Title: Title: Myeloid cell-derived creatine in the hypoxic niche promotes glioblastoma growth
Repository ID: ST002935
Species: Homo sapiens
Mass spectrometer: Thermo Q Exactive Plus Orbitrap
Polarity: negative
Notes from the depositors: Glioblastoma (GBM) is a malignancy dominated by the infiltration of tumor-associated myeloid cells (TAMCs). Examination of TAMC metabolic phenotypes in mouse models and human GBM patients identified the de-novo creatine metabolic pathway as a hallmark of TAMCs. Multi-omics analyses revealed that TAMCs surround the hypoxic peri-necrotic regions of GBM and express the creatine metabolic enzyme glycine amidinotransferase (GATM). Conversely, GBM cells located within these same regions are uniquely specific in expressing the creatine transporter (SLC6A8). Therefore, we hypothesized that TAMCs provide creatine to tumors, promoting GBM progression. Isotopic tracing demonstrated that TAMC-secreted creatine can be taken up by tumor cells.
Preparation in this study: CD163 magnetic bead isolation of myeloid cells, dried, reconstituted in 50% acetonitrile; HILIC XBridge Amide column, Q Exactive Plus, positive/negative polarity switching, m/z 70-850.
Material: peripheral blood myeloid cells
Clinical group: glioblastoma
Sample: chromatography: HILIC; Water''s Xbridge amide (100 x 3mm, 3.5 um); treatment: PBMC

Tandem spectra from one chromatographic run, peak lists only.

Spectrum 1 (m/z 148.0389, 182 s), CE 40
major (over 25%):
63.0945 70.0294 88.0403 103.9564 109.9220 120.0663

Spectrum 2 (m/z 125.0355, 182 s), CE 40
major (over 25%):
65.3054 74.4872 113.2470 125.0358

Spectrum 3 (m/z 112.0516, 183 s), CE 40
major (over 25%):
112.0516
minor (up to 25%):
52.9854 68.9958

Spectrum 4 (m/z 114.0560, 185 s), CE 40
major (over 25%):
114.0560
minor (up to 25%):
66.0349

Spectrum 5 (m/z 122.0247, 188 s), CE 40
major (over 25%):
61.9880 71.0896 122.0246

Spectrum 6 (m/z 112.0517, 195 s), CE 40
major (over 25%):
68.9957
minor (up to 25%):
112.0515

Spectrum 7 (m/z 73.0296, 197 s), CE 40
major (over 25%):
57.9931

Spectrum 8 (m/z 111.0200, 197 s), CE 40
major (over 25%):
111.0200
minor (up to 25%):
52.6394 57.6654 83.2888 86.2502 94.7362 102.0353

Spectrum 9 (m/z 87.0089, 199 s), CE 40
major (over 25%):
63.0065 83.9079 87.0090

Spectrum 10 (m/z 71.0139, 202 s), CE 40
major (over 25%):
71.0138
minor (up to 25%):
55.3894 64.8018

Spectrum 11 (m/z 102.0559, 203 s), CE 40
major (over 25%):
102.0561
minor (up to 25%):
50.8957 54.1005 58.2170 62.5861 73.3834 97.9823

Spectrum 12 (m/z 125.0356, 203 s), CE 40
major (over 25%):
55.5894 59.0135 125.0352

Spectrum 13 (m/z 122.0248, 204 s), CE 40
major (over 25%):
61.9881 83.0024 122.0246

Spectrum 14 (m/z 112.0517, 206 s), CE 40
major (over 25%):
68.9958 112.0516

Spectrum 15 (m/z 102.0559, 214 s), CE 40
major (over 25%):
102.0560
minor (up to 25%):
57.1870 72.9689 85.9269 90.5098 100.3286

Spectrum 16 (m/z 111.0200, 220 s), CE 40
major (over 25%):
111.0200
minor (up to 25%):
110.8991 111.0561

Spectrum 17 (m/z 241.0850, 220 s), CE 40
major (over 25%):
143.1077
minor (up to 25%):
59.0136

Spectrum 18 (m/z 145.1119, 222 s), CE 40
major (over 25%):
145.1131
minor (up to 25%):
59.0137 83.0506 101.0608

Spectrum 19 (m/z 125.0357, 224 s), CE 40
major (over 25%):
59.0135 76.9914 96.9600 125.0355

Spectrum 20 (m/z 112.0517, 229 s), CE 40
major (over 25%):
112.0516
minor (up to 25%):
68.9957

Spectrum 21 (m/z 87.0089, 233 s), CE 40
major (over 25%):
52.5861 56.5767 65.2734 65.9794 87.0089

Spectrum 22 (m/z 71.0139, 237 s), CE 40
major (over 25%):
71.0139
minor (up to 25%):
69.9546

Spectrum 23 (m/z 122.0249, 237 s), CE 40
major (over 25%):
61.9883 122.0247
minor (up to 25%):
62.0213

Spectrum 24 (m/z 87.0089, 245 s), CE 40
major (over 25%):
53.3585 63.5032 68.6019 76.3619 76.6241 87.0091
minor (up to 25%):
50.5575

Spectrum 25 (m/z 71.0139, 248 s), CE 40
major (over 25%):
71.0140
minor (up to 25%):
52.5350

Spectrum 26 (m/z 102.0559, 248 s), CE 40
major (over 25%):
102.0559
minor (up to 25%):
59.0135

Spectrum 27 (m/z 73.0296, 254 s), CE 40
major (over 25%):
50.7461

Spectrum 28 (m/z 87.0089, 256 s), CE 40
major (over 25%):
81.8696 82.0844 87.0091

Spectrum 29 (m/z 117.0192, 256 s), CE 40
major (over 25%):
59.0136 73.0296 117.0197
minor (up to 25%):
75.0091 99.0086

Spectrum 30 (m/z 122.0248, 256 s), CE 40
major (over 25%):
61.9882 94.0295 122.0244
minor (up to 25%):
60.0168

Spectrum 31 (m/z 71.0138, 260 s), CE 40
major (over 25%):
71.0139
minor (up to 25%):
53.4273

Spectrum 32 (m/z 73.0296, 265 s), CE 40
major (over 25%):
52.7641

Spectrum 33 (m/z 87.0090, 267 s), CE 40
major (over 25%):
57.0069 67.5049 87.0088

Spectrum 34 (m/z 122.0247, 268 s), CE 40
major (over 25%):
61.9882 94.0295 122.0246

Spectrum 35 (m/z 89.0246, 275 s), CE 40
major (over 25%):
89.0246
minor (up to 25%):
56.4579

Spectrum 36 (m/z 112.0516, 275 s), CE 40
major (over 25%):
112.0516
minor (up to 25%):
68.9958

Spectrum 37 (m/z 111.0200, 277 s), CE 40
major (over 25%):
111.0199
minor (up to 25%):
67.0188

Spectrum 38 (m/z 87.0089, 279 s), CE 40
major (over 25%):
62.8718 87.0089

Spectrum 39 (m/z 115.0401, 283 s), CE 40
major (over 25%):
71.0139
minor (up to 25%):
59.0136 71.0499 115.0407

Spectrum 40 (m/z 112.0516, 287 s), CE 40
major (over 25%):
112.0516
minor (up to 25%):
68.9958

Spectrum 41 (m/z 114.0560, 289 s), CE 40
major (over 25%):
114.0560
minor (up to 25%):
66.0348 71.0142 86.0253 112.0408

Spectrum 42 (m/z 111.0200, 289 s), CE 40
major (over 25%):
111.0199
minor (up to 25%):
56.1514 56.8015 67.5903 70.8674 78.2552 88.8203 98.3711 106.2765 107.1795

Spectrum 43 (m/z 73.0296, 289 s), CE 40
major (over 25%):
57.9933

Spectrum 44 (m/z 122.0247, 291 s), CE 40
major (over 25%):
61.9882 94.0298 122.0247

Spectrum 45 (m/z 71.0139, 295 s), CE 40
major (over 25%):
71.0139
minor (up to 25%):
59.0606

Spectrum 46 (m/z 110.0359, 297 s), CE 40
major (over 25%):
66.0347 66.3053 67.9327 108.5253

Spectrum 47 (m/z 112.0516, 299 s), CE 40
major (over 25%):
112.0515
minor (up to 25%):
68.9957

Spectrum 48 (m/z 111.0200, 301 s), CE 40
major (over 25%):
111.0199
minor (up to 25%):
70.6234 76.2824 85.6654

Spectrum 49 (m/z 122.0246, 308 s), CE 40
major (over 25%):
61.9882 65.9579 94.0297 122.0245
minor (up to 25%):
51.0431

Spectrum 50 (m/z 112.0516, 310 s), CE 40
major (over 25%):
112.0516
minor (up to 25%):
68.9958 75.9767

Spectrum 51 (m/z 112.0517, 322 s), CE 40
major (over 25%):
112.0515
minor (up to 25%):
68.9957

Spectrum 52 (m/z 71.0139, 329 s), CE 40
major (over 25%):
71.0138
minor (up to 25%):
58.9561

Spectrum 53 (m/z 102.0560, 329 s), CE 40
major (over 25%):
102.0557
minor (up to 25%):
63.5292 67.7615 71.0238 93.0347

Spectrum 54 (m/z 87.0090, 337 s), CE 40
major (over 25%):
55.2887 56.8885 59.6668 60.2702 63.1215 63.7741 70.7051 87.0089

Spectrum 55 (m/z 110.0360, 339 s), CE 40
major (over 25%):
66.0349 72.9886 110.0360

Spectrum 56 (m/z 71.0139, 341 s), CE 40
major (over 25%):
71.0139
minor (up to 25%):
68.6573

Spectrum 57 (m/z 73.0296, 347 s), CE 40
major (over 25%):
56.1135

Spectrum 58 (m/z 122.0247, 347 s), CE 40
major (over 25%):
61.0179 61.9883 94.0296 122.0248

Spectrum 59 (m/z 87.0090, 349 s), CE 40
major (over 25%):
62.0135 71.0365 87.0089

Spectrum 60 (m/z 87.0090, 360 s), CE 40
major (over 25%):
87.0089
minor (up to 25%):
56.9381 62.8843

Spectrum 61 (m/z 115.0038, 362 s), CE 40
major (over 25%):
59.0136 67.9821 71.0140 71.0503 101.9877 109.1380

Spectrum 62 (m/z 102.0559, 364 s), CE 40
major (over 25%):
102.0558
minor (up to 25%):
54.0906 58.5148 62.6904 81.7623

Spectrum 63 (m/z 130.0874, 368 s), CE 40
major (over 25%):
130.0874
minor (up to 25%):
88.0406

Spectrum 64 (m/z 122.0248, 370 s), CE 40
major (over 25%):
61.9882 94.0293 122.0247
minor (up to 25%):
59.8897 65.0210 78.8991 101.9920

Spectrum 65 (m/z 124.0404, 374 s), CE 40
major (over 25%):
59.0136 102.8342 107.6346

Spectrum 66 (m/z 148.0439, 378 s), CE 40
major (over 25%):
70.0299 72.0454 88.0405 120.0664 145.9399

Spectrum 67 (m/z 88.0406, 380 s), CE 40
major (over 25%):
88.0406
minor (up to 25%):
64.6531

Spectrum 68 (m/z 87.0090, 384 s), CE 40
major (over 25%):
72.3324 87.0090

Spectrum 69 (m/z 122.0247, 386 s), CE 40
major (over 25%):
60.0172 61.9882 122.0246
minor (up to 25%):
94.0297

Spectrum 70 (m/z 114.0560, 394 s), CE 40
major (over 25%):
114.0560
minor (up to 25%):
66.0349

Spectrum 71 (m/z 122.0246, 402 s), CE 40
major (over 25%):
53.9478 94.0300 122.0249

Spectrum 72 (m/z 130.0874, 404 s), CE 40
major (over 25%):
130.0873
minor (up to 25%):
88.0406

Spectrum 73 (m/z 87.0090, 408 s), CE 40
major (over 25%):
87.0089
minor (up to 25%):
85.6299

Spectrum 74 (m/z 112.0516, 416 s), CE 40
major (over 25%):
112.0516
minor (up to 25%):
68.9957

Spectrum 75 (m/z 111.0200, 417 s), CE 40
major (over 25%):
111.0200
minor (up to 25%):
55.5743 59.1739 60.1092 72.7641 75.0090 81.4815

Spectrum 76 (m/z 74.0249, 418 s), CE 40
major (over 25%):
74.0248
minor (up to 25%):
56.9915

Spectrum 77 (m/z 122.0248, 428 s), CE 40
major (over 25%):
61.9883 78.0354 122.0248
minor (up to 25%):
54.0281 94.0300

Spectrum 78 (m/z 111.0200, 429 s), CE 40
major (over 25%):
111.0200
minor (up to 25%):
75.0089 97.9861

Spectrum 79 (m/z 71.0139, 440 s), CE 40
major (over 25%):
71.0139
minor (up to 25%):
56.6637

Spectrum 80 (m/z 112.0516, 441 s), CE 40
major (over 25%):
112.0516
minor (up to 25%):
68.9958

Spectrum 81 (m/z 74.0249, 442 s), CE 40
major (over 25%):
74.0248
minor (up to 25%):
59.0610

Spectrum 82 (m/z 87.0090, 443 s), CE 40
major (over 25%):
87.0091
minor (up to 25%):
56.6706 57.1825 57.9031 69.0491

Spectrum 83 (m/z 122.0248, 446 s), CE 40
major (over 25%):
61.9882 94.0297 122.0246
minor (up to 25%):
60.0170 78.0352

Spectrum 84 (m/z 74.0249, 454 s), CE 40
major (over 25%):
74.0248
minor (up to 25%):
53.7198 53.8811 59.6252 60.2917

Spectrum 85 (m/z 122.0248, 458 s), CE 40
major (over 25%):
61.9882 78.0352 82.1162 94.0298 122.0247

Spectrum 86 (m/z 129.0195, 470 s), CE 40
major (over 25%):
85.0297

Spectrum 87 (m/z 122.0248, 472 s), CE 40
major (over 25%):
61.9883 122.0245
minor (up to 25%):
60.0171 68.9052

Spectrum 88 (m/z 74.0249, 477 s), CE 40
major (over 25%):
74.0248
minor (up to 25%):
51.5749

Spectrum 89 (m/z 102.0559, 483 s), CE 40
major (over 25%):
102.0558
minor (up to 25%):
51.9403

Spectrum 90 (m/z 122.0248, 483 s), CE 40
major (over 25%):
61.9882 122.0247
minor (up to 25%):
74.9012 78.0350 110.9265

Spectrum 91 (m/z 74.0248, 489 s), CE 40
major (over 25%):
74.0248
minor (up to 25%):
50.6906 69.1857 70.3804

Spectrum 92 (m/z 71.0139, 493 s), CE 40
major (over 25%):
71.0139
minor (up to 25%):
50.1533

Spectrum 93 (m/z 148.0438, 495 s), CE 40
major (over 25%):
88.0405 101.9220 111.0806 114.8735 120.0662

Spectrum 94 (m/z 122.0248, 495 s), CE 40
major (over 25%):
61.9883 122.0246
minor (up to 25%):
76.0096 94.0299

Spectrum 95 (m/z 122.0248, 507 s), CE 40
major (over 25%):
60.0171 61.9881 94.0295 122.0245
minor (up to 25%):
51.0192

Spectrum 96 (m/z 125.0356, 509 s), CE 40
major (over 25%):
59.0137 79.9576 80.9571 81.9535
minor (up to 25%):
54.0649 125.0357

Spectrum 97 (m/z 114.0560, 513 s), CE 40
major (over 25%):
114.0560
minor (up to 25%):
66.0349

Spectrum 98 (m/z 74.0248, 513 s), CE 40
major (over 25%):
74.0248
minor (up to 25%):
54.6036 56.8416 62.3277

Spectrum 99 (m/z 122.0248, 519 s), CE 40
major (over 25%):
60.0170 122.0247
minor (up to 25%):
51.0672

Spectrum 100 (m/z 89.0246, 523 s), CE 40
major (over 25%):
89.0246
minor (up to 25%):
52.7758 68.8732 75.9060
